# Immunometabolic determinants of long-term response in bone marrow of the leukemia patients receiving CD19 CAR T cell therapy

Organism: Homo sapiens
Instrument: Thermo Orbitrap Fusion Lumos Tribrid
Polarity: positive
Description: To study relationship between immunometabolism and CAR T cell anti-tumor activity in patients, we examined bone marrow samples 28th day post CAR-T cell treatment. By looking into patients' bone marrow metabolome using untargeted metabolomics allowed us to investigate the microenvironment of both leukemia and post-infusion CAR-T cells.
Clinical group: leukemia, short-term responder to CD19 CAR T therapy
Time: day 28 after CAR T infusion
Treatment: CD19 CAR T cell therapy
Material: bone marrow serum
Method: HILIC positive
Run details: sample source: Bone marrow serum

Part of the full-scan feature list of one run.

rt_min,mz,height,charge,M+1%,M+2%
3.29,124.0869,1.6e6,-,-,-
3.29,86.0600,1.3e6,-,-,-
3.29,394.3527,1.9e5,-,-,-
3.29,214.2530,1.8e5,-,-,-
3.29,189.6417,1.8e5,-,-,-
3.30,124.9998,2.7e5,-,-,-
3.30,424.3635,2.3e5,-,-,-
3.32,746.5688,5.1e5,1,54,-
3.34,235.1191,4.8e5,-,-,-
3.34,424.3424,4.6e5,-,-,-
3.35,137.0457,6.3e5,-,-,-
3.35,428.1703,1.6e5,-,-,-
3.36,178.2902,1.0e6,-,-,-
3.36,335.2793,2.7e5,-,-,-
3.37,125.0709,1.2e6,1,10,-
3.37,744.5534,5.4e5,1,48,-
3.37,251.1853,2.8e5,-,-,-
3.37,234.1490,2.3e5,-,-,-
3.37,182.1904,1.8e5,-,-,-
3.37,178.1227,1.7e5,-,-,-
3.37,168.0655,1.7e5,-,-,-
3.37,272.1503,1.7e5,-,-,-
3.38,124.0869,1.6e6,-,-,-
3.38,377.1664,1.3e6,-,-,-
3.38,114.0913,1.1e6,-,-,-
3.38,295.1373,3.1e5,-,-,-
3.38,438.3789,2.8e5,-,-,-
3.38,291.1454,2.0e5,-,-,-
3.38,290.2692,1.7e5,-,-,-
3.39,109.1011,2.6e5,-,-,-
3.39,267.1422,2.4e5,-,-,-
3.39,197.1283,2.2e5,-,-,-
3.39,313.1184,2.1e5,-,-,-
3.40,730.5381,1.3e6,-,-,-
3.40,426.3580,7.0e5,-,-,-
3.40,329.1133,4.1e5,1,23,-
3.40,148.0604,2.7e5,-,-,-
3.40,212.1645,2.1e5,-,-,-
3.41,400.3422,5.4e5,-,-,-
3.41,253.1046,5.3e5,-,-,-
3.41,92.0369,2.8e5,-,-,-
3.41,379.1744,1.8e5,-,-,-
3.41,186.2217,1.7e5,-,-,-
3.42,124.0869,1.8e6,-,-,-
3.42,142.1227,1.9e5,-,-,-
3.43,114.0913,9.8e5,-,-,-
3.43,264.1759,3.1e5,-,-,-
3.43,191.1431,2.0e5,-,-,-
3.44,731.5414,5.5e5,-,-,-
3.44,416.2645,3.8e5,-,-,-
3.44,292.1182,2.8e5,-,-,-
3.44,427.3611,2.0e5,-,-,-
3.45,268.9983,3.2e5,-,-,-
3.45,301.0896,2.0e5,-,-,-
3.45,363.1803,1.8e5,-,-,-
3.46,248.2221,7.1e5,1,19,-
3.46,766.5368,2.1e5,-,-,-
3.47,147.0804,4.1e5,-,-,-
3.47,106.0862,2.9e5,-,-,-
3.47,221.1368,1.8e5,-,-,-
3.47,550.6285,1.8e5,-,-,-
3.47,157.0761,1.7e5,-,-,-
3.47,464.2828,1.6e5,-,-,-
3.47,335.2946,1.6e5,-,-,-
3.48,178.2913,3.8e5,-,-,-
3.48,338.3420,2.3e5,-,-,-
3.49,768.5526,2.5e5,-,-,-
3.49,403.1362,1.8e5,-,-,-
3.49,398.3264,1.6e5,-,-,-
3.50,378.1699,4.0e5,-,-,-
3.50,764.5219,2.8e5,1,43,-
3.50,446.1809,2.5e5,-,-,-
3.51,104.9923,4.7e5,-,-,-
3.51,249.1598,3.5e5,-,-,-
3.51,112.0393,2.8e5,-,-,-
3.51,186.9951,2.6e5,-,-,-
3.51,158.9640,2.3e5,-,-,-
3.51,676.5465,1.9e5,-,-,-
3.52,664.4573,2.4e5,-,-,-
3.52,707.5409,2.1e5,-,-,-
3.52,344.2278,1.8e5,-,-,-
3.53,86.0600,1.5e6,-,-,-
3.53,125.0709,1.3e6,-,-,-
3.53,704.5220,3.7e5,-,-,-
3.53,274.2741,2.9e5,-,-,-
3.53,575.2556,2.5e5,-,-,-
3.53,174.0743,1.9e5,-,-,-
3.53,99.0917,1.8e5,-,-,-
3.53,107.0855,1.7e5,-,-,-
3.53,294.2065,1.6e5,-,-,-
3.54,481.3482,1.9e5,-,-,-
3.56,97.0760,8.5e5,-,-,-
3.56,740.5223,3.8e5,-,-,-
3.56,242.2116,1.6e5,-,-,-
3.56,214.1437,1.6e5,-,-,-
3.57,482.3607,2.2e5,-,-,-
3.57,173.1325,1.9e5,-,-,-
3.58,484.2541,5.5e5,-,-,-
3.58,114.0661,4.9e5,-,-,-
3.58,706.5374,4.6e5,-,-,-
3.58,207.1239,2.0e5,-,-,-
3.58,250.1439,1.8e5,-,-,-
3.58,311.1856,1.6e5,-,-,-
3.58,264.1810,1.6e5,-,-,-
3.59,336.3262,2.6e5,-,-,-
3.59,705.5257,2.1e5,-,-,-
3.59,136.1120,1.7e5,-,-,-
3.59,373.2735,1.7e5,-,-,-
3.60,86.0600,1.5e6,-,-,-
3.60,279.1421,4.3e5,-,-,-
3.60,355.2631,3.6e5,-,-,-
3.60,343.2954,2.2e5,-,-,-
3.60,162.0550,2.1e5,-,-,-
3.60,210.1602,1.7e5,-,-,-
3.60,534.2571,1.7e5,-,-,-
3.61,283.1038,7.8e5,1,14,-
3.61,95.0603,3.4e5,-,-,-
3.61,506.2745,1.8e5,-,-,-
3.61,741.5256,1.7e5,-,-,-
3.62,250.0253,2.7e5,-,-,-
3.62,319.2844,1.6e5,-,-,-
3.63,114.0913,9.5e5,-,-,-
3.63,215.1026,1.9e5,-,-,-
3.64,426.3216,3.4e5,1,25,-
3.64,265.1563,2.5e5,-,-,-
3.64,214.9874,2.3e5,-,-,-
3.64,124.0869,2.0e6,-,-,-
3.64,178.2896,6.1e5,-,-,-
3.64,145.0760,3.9e5,-,-,-
3.64,480.3083,3.1e5,-,-,-
3.64,589.3019,2.0e5,-,-,-
3.65,280.1366,5.3e5,-,-,-
3.65,264.1464,3.5e5,-,-,-
3.65,139.0502,2.3e5,-,-,-
3.66,270.0915,4.1e5,-,-,-
3.66,184.0639,3.9e5,-,-,-
3.66,211.9930,2.4e5,-,-,-
3.67,228.0198,4.8e5,-,-,-
3.67,330.2640,2.1e5,-,-,-
3.67,270.2427,1.7e5,-,-,-
3.68,675.5432,4.4e5,-,-,-
3.68,362.1574,3.1e5,-,-,-
3.68,338.1576,3.0e5,-,-,-
3.68,537.1915,2.3e5,1,38,-
3.68,277.1546,1.6e5,-,-,-
3.68,79.0416,1.6e5,-,-,-
3.69,172.1332,2.3e5,-,-,-
3.70,229.0038,1.0e6,-,-,-
3.70,194.1176,8.5e5,-,-,-
3.70,356.1680,4.8e5,-,-,-
3.70,264.1761,4.1e5,-,-,-
3.70,264.1728,3.5e5,-,-,-
3.70,276.1958,2.1e5,-,-,-
3.70,130.0863,2.1e5,-,-,-
3.70,227.1836,2.0e5,-,-,-
3.70,163.1481,1.8e5,-,-,-
3.70,254.0178,1.6e5,-,-,-
3.70,130.0651,1.6e5,-,-,-
3.71,253.0206,4.5e5,-,-,-
3.71,742.5372,2.0e5,-,-,-
3.72,266.1655,9.4e5,-,-,-
3.72,146.9803,6.3e5,-,-,-
3.72,264.1429,4.5e5,-,-,-
3.73,246.2065,3.0e5,-,-,-
3.73,217.1047,3.0e5,-,-,-
3.73,268.9984,2.2e5,-,-,-
3.73,119.0855,1.7e5,-,-,-
3.73,222.1491,1.6e5,-,-,-
3.74,124.0869,1.9e6,1,9,-
3.74,663.4535,4.8e5,-,-,-
3.74,254.1078,1.8e5,-,-,-
3.75,125.0709,1.3e6,-,-,-
3.75,271.0143,2.7e5,-,-,-
3.75,286.0979,2.1e5,-,-,-
3.75,308.2797,2.0e5,-,-,-
3.75,88.0505,1.8e5,-,-,-
3.75,214.2529,1.7e5,-,-,-
3.76,288.2535,1.5e6,1,22,-
3.76,180.1019,2.0e5,-,-,-
3.76,109.0648,1.8e5,-,-,-
3.76,485.2575,1.7e5,-,-,-
3.76,219.1745,1.7e5,-,-,-
3.76,87.0634,1.6e5,-,-,-
3.77,262.1439,5.6e5,-,-,-
3.77,136.0617,3.7e5,-,-,-
3.77,135.0440,2.2e5,-,-,-
3.77,198.1488,2.1e5,-,-,-
3.77,81.0699,2.0e5,-,-,-
3.77,606.2851,1.7e5,-,-,-
3.78,114.0913,1.0e6,-,-,-
3.78,285.0945,9.8e5,-,-,-
3.78,111.0553,6.7e5,-,-,-
3.78,99.0552,5.9e5,-,-,-
3.78,156.1131,5.6e5,-,-,-
3.78,219.0570,4.7e5,-,-,-
3.78,113.0458,3.2e5,-,-,-
3.78,177.0911,2.7e5,-,-,-
3.78,229.1993,2.1e5,-,-,-
3.78,191.0703,2.0e5,-,-,-
3.78,680.4803,1.7e5,-,-,-
